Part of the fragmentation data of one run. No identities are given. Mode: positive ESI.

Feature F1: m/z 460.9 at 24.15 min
peak	mz	RelativeIntensity
1	134.0	34
2	188.1	11
3	216.9	2
4	218.7	100
5	242.7	20
6	332.2	2
7	442.0	5

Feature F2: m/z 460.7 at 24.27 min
peak	mz	RelativeIntensity
1	133.7	11
2	188.0	4
3	218.8	100
4	242.8	14
5	273.9	6

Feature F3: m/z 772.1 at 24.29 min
peak	mz	RelativeIntensity
1	319.7	18
2	363.7	10
3	414.5	15
4	447.5	5
5	550.0	22
6	568.3	12
7	585.9	12
8	635.0	10
9	636.3	13
10	673.1	20
11	704.1	10
12	726.2	30
13	740.8	43
14	772.4	100

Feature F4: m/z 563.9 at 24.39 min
peak	mz	RelativeIntensity
1	343.9	28
2	344.9	33
3	345.9	100
4	375.8	4
5	376.9	5

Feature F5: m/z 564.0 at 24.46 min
peak	mz	RelativeIntensity
1	191.8	3
2	244.0	4
3	272.1	3
4	343.8	33
5	344.9	26
6	345.8	100
7	346.9	2
8	375.8	3
9	376.8	8
10	564.4	2

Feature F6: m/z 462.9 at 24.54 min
peak	mz	RelativeIntensity
1	133.9	15
2	218.7	100
3	219.9	7
4	220.7	8
5	244.7	14
6	275.7	3

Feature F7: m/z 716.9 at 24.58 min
peak	mz	RelativeIntensity
1	288.3	7
2	357.0	4
3	363.8	15
4	470.7	4
5	573.0	6
6	575.0	5
7	672.0	100
8	717.2	20

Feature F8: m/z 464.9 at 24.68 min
peak	mz	RelativeIntensity
1	133.9	28
2	188.0	12
3	218.7	100
4	220.9	52
5	244.6	9
6	246.6	14
7	417.4	9

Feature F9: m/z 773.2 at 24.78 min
peak	mz	RelativeIntensity
1	404.1	3
2	422.4	4
3	431.6	5
4	432.6	5
5	450.5	5
6	529.1	8
7	547.2	7
8	557.4	6
9	568.4	7
10	569.3	14
11	582.9	2
12	702.4	5
13	704.8	11
14	736.6	17
15	745.6	3
16	754.6	8
17	756.1	9
18	773.3	100

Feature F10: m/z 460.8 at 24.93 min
peak	mz	RelativeIntensity
1	134.0	16
2	188.0	3
3	218.8	100
4	242.7	17
5	415.9	3

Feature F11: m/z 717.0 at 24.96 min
peak	mz	RelativeIntensity
1	445.0	14
2	494.6	4
3	554.4	3
4	580.2	2
5	588.8	10
6	671.9	100
7	689.5	4
8	699.1	9
9	717.3	4

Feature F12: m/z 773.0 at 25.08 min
peak	mz	RelativeIntensity
1	558.0	20
2	568.5	35
3	619.3	22
4	636.3	11
5	637.2	12
6	698.8	9
7	731.3	15
8	740.1	15
9	773.1	100

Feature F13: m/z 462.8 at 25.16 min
peak	mz	RelativeIntensity
1	133.9	42
2	188.1	4
3	218.8	100
4	219.7	5
5	244.7	10

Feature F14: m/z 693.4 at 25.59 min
peak	mz	RelativeIntensity
1	202.8	3
2	401.5	5
3	480.0	5
4	481.9	8
5	503.8	2
6	556.2	4
7	557.3	4
8	575.3	2
9	576.5	6
10	577.2	21
11	595.0	100
12	621.9	4
13	676.5	5
14	693.5	95

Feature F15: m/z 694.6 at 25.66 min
peak	mz	RelativeIntensity
1	359.2	1
2	367.9	2
3	422.5	3
4	480.0	4
5	481.1	4
6	482.0	9
7	482.9	1
8	526.2	1
9	549.0	3
10	555.8	2
11	577.1	13
12	578.1	3
13	594.5	4
14	595.1	20
15	596.1	12
16	622.2	1
17	626.3	1
18	694.3	100

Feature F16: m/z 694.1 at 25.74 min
peak	mz	RelativeIntensity
1	380.8	6
2	389.2	2
3	479.9	8
4	482.2	11
5	554.8	2
6	577.1	41
7	594.9	70
8	596.1	2
9	608.6	6
10	622.1	5
11	655.7	7
12	694.4	100

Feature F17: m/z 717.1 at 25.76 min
peak	mz	RelativeIntensity
1	218.9	2
2	405.2	3
3	445.3	6
4	449.0	3
5	512.4	6
6	520.3	12
7	529.0	2
8	555.1	5
9	572.5	6
10	633.6	3
11	670.9	3
12	672.0	100
13	678.9	4
14	699.0	6

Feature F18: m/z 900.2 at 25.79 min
peak	mz	RelativeIntensity
1	408.1	13
2	552.1	14
3	647.8	20
4	695.3	40
5	717.7	13
6	763.1	16
7	763.9	25
8	779.1	9
9	800.9	14
10	827.0	26
11	832.1	50
12	832.9	29
13	854.0	15
14	862.8	14
15	867.9	14
16	883.6	9
17	898.7	28
18	900.5	100

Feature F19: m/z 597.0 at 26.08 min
peak	mz	RelativeIntensity
1	241.6	8
2	255.6	5
3	277.9	3
4	294.8	2
5	342.0	20
6	343.1	5
7	377.8	36
8	378.8	100
9	409.6	7
10	460.8	5
11	507.4	60
12	511.2	4
13	597.1	50

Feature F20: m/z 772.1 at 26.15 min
peak	mz	RelativeIntensity
1	421.3	3
2	430.9	3
3	469.5	1
4	518.1	5
5	557.7	6
6	618.2	2
7	635.0	9
8	635.8	2
9	656.3	10
10	740.7	13
11	754.7	7
12	772.3	100

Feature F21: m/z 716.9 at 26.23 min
peak	mz	RelativeIntensity
1	430.1	7
2	444.2	8
3	495.1	7
4	575.1	3
5	608.9	15
6	616.9	10
7	644.9	20
8	672.0	100
9	678.9	7
10	681.1	4
11	699.0	4

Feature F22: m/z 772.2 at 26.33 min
peak	mz	RelativeIntensity
1	288.8	2
2	384.4	3
3	432.6	6
4	445.9	4
5	479.9	3
6	510.4	2
7	544.3	2
8	567.5	10
9	633.9	10
10	634.8	4
11	635.4	6
12	703.4	3
13	731.4	2
14	741.1	3
15	772.3	100

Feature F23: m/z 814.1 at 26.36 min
peak	mz	RelativeIntensity
1	345.4	16
2	483.0	18
3	610.0	23
4	629.9	9
5	677.4	16
6	744.4	3
7	767.2	17
8	776.2	8
9	782.0	11
10	785.6	100
11	795.6	15
12	814.3	41

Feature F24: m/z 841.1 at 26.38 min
peak	mz	RelativeIntensity
1	422.2	42
2	432.4	26
3	490.3	14
4	492.5	39
5	500.3	29
6	604.0	41
7	637.3	95
8	666.4	42
9	772.2	48
10	795.0	100
11	823.1	60

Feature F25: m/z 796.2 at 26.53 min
peak	mz	RelativeIntensity
1	226.9	6
2	444.4	8
3	456.3	10
4	523.6	7
5	536.5	7
6	583.1	8
7	623.0	4
8	669.5	20
9	733.8	22
10	736.2	20
11	749.0	3
12	750.6	2
13	755.2	26
14	796.0	100

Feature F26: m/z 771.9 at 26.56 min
peak	mz	RelativeIntensity
1	285.8	9
2	295.2	27
3	363.6	5
4	451.6	5
5	499.5	49
6	519.4	10
7	552.8	23
8	594.7	7
9	635.4	13
10	641.5	33
11	656.1	10
12	684.2	36
13	698.2	10
14	741.2	18
15	753.2	17
16	754.2	17
17	756.3	11
18	772.2	100

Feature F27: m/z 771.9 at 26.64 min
peak	mz	RelativeIntensity
1	291.4	9
2	300.6	38
3	363.3	7
4	423.8	36
5	431.6	9
6	491.5	7
7	524.6	7
8	567.3	4
9	635.4	20
10	689.9	9
11	703.2	13
12	708.5	7
13	731.1	5
14	741.1	5
15	753.0	11
16	754.5	8
17	772.3	100

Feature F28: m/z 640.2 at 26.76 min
peak	mz	RelativeIntensity
1	255.1	2
2	283.0	23
3	311.1	7
4	421.8	2
5	465.3	8
6	543.9	4
7	567.6	13
8	622.4	2
9	623.7	3
10	640.2	100

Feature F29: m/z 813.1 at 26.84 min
peak	mz	RelativeIntensity
1	317.9	29
2	394.4	61
3	424.6	19
4	472.7	25
5	508.5	29
6	530.3	32
7	540.4	25
8	591.3	21
9	593.6	21
10	608.4	47
11	676.7	63
12	738.8	38
13	744.4	36
14	767.0	42
15	768.2	38
16	776.2	43
17	780.1	14
18	813.2	100

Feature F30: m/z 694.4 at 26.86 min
peak	mz	RelativeIntensity
1	307.9	3
2	432.4	2
3	434.1	4
4	480.0	6
5	482.0	8
6	489.1	2
7	558.0	4
8	577.0	10
9	578.0	6
10	588.3	2
11	595.0	70
12	596.0	29
13	622.2	4
14	655.6	2
15	694.3	100

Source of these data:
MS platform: LCQ Classic
Preparation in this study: Cyanobacterial extracts fractionated into nine fractions by polarity; LC-MS/MS on an LCQ Classic.
Run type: standard
Material: barbamide
Dataset: Molecular networking as a dereplication strategy-Figure 3
